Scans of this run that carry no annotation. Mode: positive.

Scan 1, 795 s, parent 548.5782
95.0880; 9
129.1003; 10
169.0979; 13
191.1066; 9
222.1206; 11
248.2321; 13
252.2874; 23
264.2885; 100
265.2872; 22
266.3041; 9
267.1742; 9
269.1990; 9
282.2979; 19
337.2722; 9
363.1967; 10
392.0071; 9
403.2761; 11
463.2434; 12
501.4398; 10
503.4761; 11
505.3512; 12
506.5495; 12
516.3449; 10
529.5682; 10
545.3282; 9
545.4312; 9
546.4708; 22
546.5353; 9

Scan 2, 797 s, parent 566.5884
224.2531; 6
236.2546; 19
237.2554; 5
252.2853; 9
253.2889; 3
264.2863; 100
265.2902; 18
266.2903; 3
282.2977; 21
283.3002; 7
284.3138; 3

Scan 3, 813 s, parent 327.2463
110.0729; 10
111.1224; 10
114.1390; 9
116.9810; 10
120.0952; 10
124.1015; 9
145.1090; 8
161.0655; 8
161.9901; 14
164.1299; 10
165.1169; 9
184.2104; 10
186.2303; 30
202.8778; 13
210.1936; 10
211.0908; 12
213.8870; 9
215.9064; 9
216.1898; 11
216.9006; 9
230.8797; 9
234.2612; 10
239.8927; 12
245.1116; 9
253.1432; 12
261.1087; 8
325.2252; 24
327.2464; 100

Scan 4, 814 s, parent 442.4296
135.0899; 6
167.0844; 6
174.1333; 4
199.0842; 7
217.1231; 5
230.0724; 5
240.8573; 6
243.1084; 7
246.1989; 4
259.1815; 5
261.0699; 4
264.9803; 6
283.1092; 5
317.0191; 5
327.2473; 5
330.2062; 5
352.2495; 5
372.2461; 7
389.8810; 5
397.1601; 7
403.1604; 6
426.3832; 4
436.2455; 4
438.5361; 4
439.5399; 5
440.4155; 5
440.5239; 4
442.4247; 100

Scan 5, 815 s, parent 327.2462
52.9154; 7
96.9717; 8
116.9811; 8
126.9701; 9
148.0838; 8
149.8549; 8
158.9751; 10
166.1096; 7
173.0020; 8
186.2327; 13
190.1068; 7
202.8837; 9
210.8918; 7
217.9090; 8
227.1512; 7
229.1358; 7
230.1479; 7
230.8843; 7
232.8823; 8
235.1841; 7
244.1510; 7
245.8904; 9
261.9026; 10
266.2991; 7
268.2001; 10
283.1529; 7
325.2346; 23
327.2459; 100

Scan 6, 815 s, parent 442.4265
101.0760; 6
111.0491; 7
144.9631; 8
166.9946; 8
178.1672; 6
191.1552; 9
194.1654; 6
258.2098; 7
271.1641; 6
273.2203; 7
278.2971; 6
309.1759; 7
312.1400; 6
327.2368; 7
330.2751; 7
345.1933; 5
345.2302; 6
353.1531; 8
396.4595; 10
400.2841; 6
423.2575; 7
426.3933; 10
427.3774; 6
428.3972; 6
437.9788; 7
439.5402; 6
440.4116; 6
442.4253; 100

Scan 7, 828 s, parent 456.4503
136.0296; 8
233.1620; 13
258.2076; 10
271.1063; 12
281.9012; 8
288.8792; 10
305.1988; 9
308.9573; 6
320.3638; 6
329.2914; 6
331.2096; 8
331.2349; 7
341.2585; 14
343.2430; 17
352.1883; 12
392.4234; 6
399.2613; 7
403.2671; 6
411.2816; 6
413.9471; 6
415.2908; 7
417.2172; 7
437.9734; 10
440.3979; 7
441.4188; 8
454.1021; 8
454.4707; 16
456.4496; 100

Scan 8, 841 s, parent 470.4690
130.0173; 10
144.0394; 7
155.0246; 10
170.1136; 9
172.1288; 7
189.0631; 7
197.0810; 6
221.2220; 10
246.2018; 7
251.0884; 10
318.0506; 8
321.1316; 10
335.2726; 11
339.1748; 8
339.2078; 12
343.3279; 11
373.2224; 6
399.1769; 7
403.2022; 8
426.2378; 8
445.9711; 8
455.4536; 12
464.6886; 10
465.7477; 9
468.4112; 8
468.4904; 18
468.5489; 7
470.4734; 100

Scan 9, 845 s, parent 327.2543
115.9810; 11
163.1243; 11
176.0919; 10
185.2233; 10
185.9003; 10
186.2372; 20
194.8907; 9
207.1320; 11
212.9007; 11
217.9036; 12
218.9335; 10
220.8935; 9
225.9119; 10
229.9121; 8
230.8891; 12
233.8836; 11
233.9170; 15
235.8943; 9
235.9158; 9
240.8970; 11
243.9060; 16
244.9027; 11
244.9494; 10
245.8956; 8
246.8977; 9
264.0103; 11
325.2362; 10
327.2563; 100

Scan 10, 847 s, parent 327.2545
115.9717; 10
118.9768; 8
126.9742; 7
128.9678; 8
148.0342; 8
158.9749; 10
177.1858; 11
186.2380; 22
201.1398; 9
210.9036; 8
212.9051; 10
215.9052; 14
217.9125; 9
220.8869; 16
222.8795; 9
228.9218; 8
230.8916; 8
231.8848; 9
232.8840; 12
233.9211; 17
238.9053; 9
240.8911; 12
241.1812; 8
261.1246; 8
261.9122; 8
262.9104; 7
325.2364; 12
327.2546; 100

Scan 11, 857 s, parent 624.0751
139.8451; 4
171.0271; 3
269.9576; 6
290.9542; 4
393.9987; 8
429.0323; 3
478.0252; 4
478.0751; 5
540.0449; 14
541.0508; 4
542.0577; 4
579.9966; 3
622.0746; 100

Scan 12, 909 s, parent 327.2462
83.9100; 7
115.9727; 8
117.9656; 7
142.0058; 7
170.0939; 7
174.8764; 7
186.2299; 9
189.0941; 9
194.8844; 7
198.8886; 7
202.8842; 10
207.1360; 7
210.9006; 10
217.8951; 12
220.8808; 7
230.9024; 7
235.9069; 7
238.8956; 8
243.8981; 8
244.8915; 7
245.0463; 7
253.9156; 7
257.9543; 7
261.9057; 7
283.1729; 8
284.3080; 6
325.2302; 16
327.2473; 100

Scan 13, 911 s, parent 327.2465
107.9559; 11
111.0866; 12
115.9704; 17
119.0865; 10
130.9631; 10
151.1202; 13
186.2309; 20
192.8817; 10
194.8783; 17
198.8855; 17
202.8761; 14
212.8850; 13
215.8969; 17
217.8969; 24
220.8877; 12
223.7811; 15
230.8794; 20
231.8755; 14
231.9060; 12
234.9170; 12
243.8929; 10
245.8918; 28
256.2741; 11
263.9018; 12
281.1924; 11
325.1827; 11
325.2411; 38
327.2473; 100

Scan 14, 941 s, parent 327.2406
115.9696; 20
121.1083; 11
128.9646; 10
131.0907; 12
155.0949; 10
160.0829; 11
174.8655; 11
186.2277; 10
202.8722; 21
210.8928; 15
215.8955; 28
216.8940; 18
217.8920; 12
220.8767; 13
222.8756; 10
232.8709; 17
233.9087; 22
238.1830; 13
238.8891; 14
239.8874; 15
243.8888; 17
244.9207; 10
251.9165; 11
261.9012; 14
262.9026; 18
263.8962; 10
325.2324; 21
327.2397; 100

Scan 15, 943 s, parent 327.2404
98.9642; 13
115.9644; 9
192.8772; 10
204.8639; 10
210.8892; 17
215.8985; 39
216.8949; 16
220.8707; 12
228.0347; 11
229.9327; 12
230.8736; 19
230.8992; 10
232.8676; 10
234.8557; 10
235.9079; 11
238.8954; 13
239.8949; 13
243.8922; 26
246.8906; 12
253.9111; 12
260.1411; 10
261.9028; 17
263.0443; 13
284.1789; 13
316.3380; 10
325.1917; 10
325.2263; 19
327.2428; 100

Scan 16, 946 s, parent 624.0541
143.1210; 6
199.0644; 6
245.9419; 4
246.9530; 5
269.9591; 5
274.2018; 5
274.2479; 6
287.9611; 5
288.9333; 4
290.9370; 6
331.9690; 9
333.9745; 5
350.0084; 4
352.0194; 5
393.9863; 13
413.9853; 8
415.9805; 6
442.0068; 5
456.0006; 5
476.8959; 5
478.0021; 6
478.0773; 6
538.0215; 5
540.0220; 13
558.0404; 5
587.9034; 6
622.0513; 100
622.1523; 6

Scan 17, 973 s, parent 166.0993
96.0693; 7
101.9589; 5
106.0680; 7
106.9028; 5
107.0633; 20
108.9036; 11
109.0364; 4
111.0884; 5
121.0877; 7
122.0587; 6
123.9347; 4
124.0890; 100
125.0916; 13
126.0637; 4
137.1133; 6
147.0706; 5
149.0739; 8
164.1039; 8

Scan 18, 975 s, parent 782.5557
146.9804; 100
184.0711; 13
265.2519; 3
467.2459; 5
468.2478; 3
577.5125; 28
578.5138; 11
599.4927; 59
600.4952; 26
601.4984; 6
723.4836; 55
724.4866; 21
725.4911; 7
782.5551; 79

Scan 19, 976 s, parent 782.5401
146.9772; 100
147.9823; 4
184.0674; 20
239.2306; 4
441.2261; 4
577.4985; 34
578.5012; 13
599.4794; 44
600.4824; 24
601.4860; 4
723.4683; 49
724.4709; 21
725.4726; 5
782.5385; 60

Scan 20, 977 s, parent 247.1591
107.0579; 8
124.0831; 100
125.0854; 15
148.0825; 38
149.0851; 3
165.1082; 10
189.1084; 5

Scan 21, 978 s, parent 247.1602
107.0582; 16
124.0842; 100
125.0851; 8
148.0840; 33
149.0844; 5
165.1088; 14
190.1058; 4

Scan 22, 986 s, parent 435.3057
112.9893; 12
125.0001; 20
144.9962; 15
155.0001; 11
158.9953; 13
163.0142; 20
166.0608; 19
170.9990; 14
176.9958; 19
181.0304; 12
184.0732; 100
184.9849; 11
186.9859; 13
187.0426; 14
200.9412; 12
214.9442; 12
237.9913; 27
238.0325; 15
240.0116; 17
240.0914; 12
256.0024; 45
257.0018; 12
264.2685; 54
265.2699; 25
266.0906; 12
309.1520; 14
339.2296; 19
347.1873; 12

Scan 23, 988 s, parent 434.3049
125.0016; 28
144.0165; 12
163.0164; 25
180.9064; 11
181.0272; 13
184.0740; 100
185.0087; 12
188.9183; 11
196.0154; 11
196.9301; 14
199.0203; 14
223.0419; 12
224.0595; 12
237.9925; 40
240.0061; 18
256.0020; 60
256.0464; 11
264.2690; 79
265.2684; 17
269.2744; 11
270.1199; 11
308.1262; 15
309.1587; 12
311.1657; 13
329.1679; 11
335.1713; 13
366.2208; 14
425.8061; 11

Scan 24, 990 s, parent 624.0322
455.9852; 3
475.9948; 3
477.9886; 8
540.0049; 15
558.0129; 4
622.0282; 100
624.0338; 3

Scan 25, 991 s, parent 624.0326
331.9529; 3
393.9703; 4
413.9769; 3
415.9693; 3
455.9868; 4
475.9921; 4
477.9893; 8
540.0051; 15
558.0148; 6
622.0293; 100
624.0313; 4

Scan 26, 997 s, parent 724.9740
136.0804; 21
156.8915; 14
177.1138; 21
178.0780; 12
201.9142; 15
214.9306; 12
286.1526; 13
454.4686; 12
456.4115; 13
475.9066; 13
478.3823; 12
538.0488; 13
571.7817; 14
577.9331; 13
582.0284; 16
617.8025; 12
622.0687; 12
628.4356; 12
657.6436; 12
677.1669; 13
681.9596; 15
683.9470; 20
685.9627; 24
701.9575; 100
702.0535; 12
702.9577; 23
703.9540; 66
711.9530; 33

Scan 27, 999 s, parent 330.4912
133.0634; 21
149.0741; 14
156.8917; 25
157.8934; 18
160.8955; 13
171.2013; 13
172.8617; 43
173.9012; 15
178.1205; 17
179.8756; 22
180.8871; 29
190.8716; 72
200.8719; 16
201.8656; 19
201.8850; 17
202.8685; 22
202.8964; 17
208.8837; 100
218.8709; 39
220.8690; 17
220.9010; 22
222.1252; 14
226.8944; 27
236.8780; 35
246.8599; 18
253.8831; 13
254.8721; 14
321.7268; 14

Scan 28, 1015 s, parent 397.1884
97.9696; 15
113.9636; 13
115.9599; 100
133.9686; 15
140.9837; 11
169.9991; 10
202.9009; 9
210.9268; 9
210.9582; 10
219.8939; 13
220.8633; 11
247.9718; 10
248.9786; 20
271.9600; 11
285.9472; 13
290.9243; 12
291.9377; 11
292.9232; 9
295.1880; 14
300.8314; 10
311.9448; 13
331.1861; 11
341.9690; 9
355.9536; 9
371.9653; 9
373.9626; 13
393.9695; 13
394.9612; 10

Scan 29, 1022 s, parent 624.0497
393.9806; 4
478.0008; 5
540.0204; 13
558.0306; 4
622.0455; 100
624.0473; 3

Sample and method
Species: Homo sapiens
Mass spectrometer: maXis
Material: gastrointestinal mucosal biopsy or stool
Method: organic extract, maXis
Study: Human dataset
Keywords: Human, Gastrointestinal tract
